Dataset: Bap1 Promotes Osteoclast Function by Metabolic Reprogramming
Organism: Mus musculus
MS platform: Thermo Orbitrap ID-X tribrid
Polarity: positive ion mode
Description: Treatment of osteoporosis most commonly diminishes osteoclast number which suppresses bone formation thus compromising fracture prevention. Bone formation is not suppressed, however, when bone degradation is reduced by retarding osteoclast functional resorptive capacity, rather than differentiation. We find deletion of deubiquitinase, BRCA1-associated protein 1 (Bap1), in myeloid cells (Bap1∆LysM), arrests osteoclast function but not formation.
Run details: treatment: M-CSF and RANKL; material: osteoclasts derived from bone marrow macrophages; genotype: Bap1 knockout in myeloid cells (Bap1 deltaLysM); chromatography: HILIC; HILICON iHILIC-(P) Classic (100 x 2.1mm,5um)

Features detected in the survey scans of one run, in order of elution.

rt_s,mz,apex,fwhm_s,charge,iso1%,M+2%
642,169.076,4.4e3,77,-,-,-
642,116.082,4.3e3,61,-,-,-
642,139.123,3.6e3,81,-,-,-
642,208.108,3.0e3,15,-,-,-
642,241.965,3.0e3,13,-,-,-
642,193.143,2.2e3,19,-,-,-
643,175.123,2.2e4,11,-,-,-
643,373.065,9.0e3,11,-,-,-
643,395.047,8.4e3,13,-,-,-
643,473.265,7.8e3,77,-,-,-
643,710.079,4.4e3,27,-,-,-
643,417.029,4.3e3,10,-,-,-
643,157.108,4.1e3,10,-,-,-
643,179.092,4.1e3,58,-,-,-
643,137.107,4.1e3,50,-,-,-
643,441.271,4.0e3,31,-,-,-
643,99.067,3.7e3,50,-,-,-
645,123.055,1.6e5,13,-,-,-
645,176.122,1.6e5,11,1,5,-
645,158.092,6.0e4,11,1,5,-
645,337.899,4.9e4,11,-,-,-
645,116.071,4.7e4,27,-,-,-
645,130.098,3.5e4,13,-,-,-
645,176.116,3.1e4,11,-,-,-
645,197.101,2.5e4,11,-,-,-
645,175.124,2.0e4,10,-,-,-
645,219.083,1.1e4,11,-,-,-
645,175.126,9.6e3,15,-,-,-
645,175.127,9.2e3,8,-,-,-
645,342.855,8.8e3,10,-,-,-
645,571.011,5.3e3,11,-,-,-
645,124.041,5.1e3,35,-,-,-
645,199.152,4.6e3,54,-,-,-
645,283.175,4.5e3,132,-,-,-
645,527.047,3.9e3,8,-,-,-
645,433.032,3.8e3,15,-,-,-
645,180.102,3.8e3,77,-,-,-
645,344.228,3.8e3,15,-,-,-
645,155.093,3.4e3,11,-,-,-
645,172.133,2.9e3,13,-,-,-
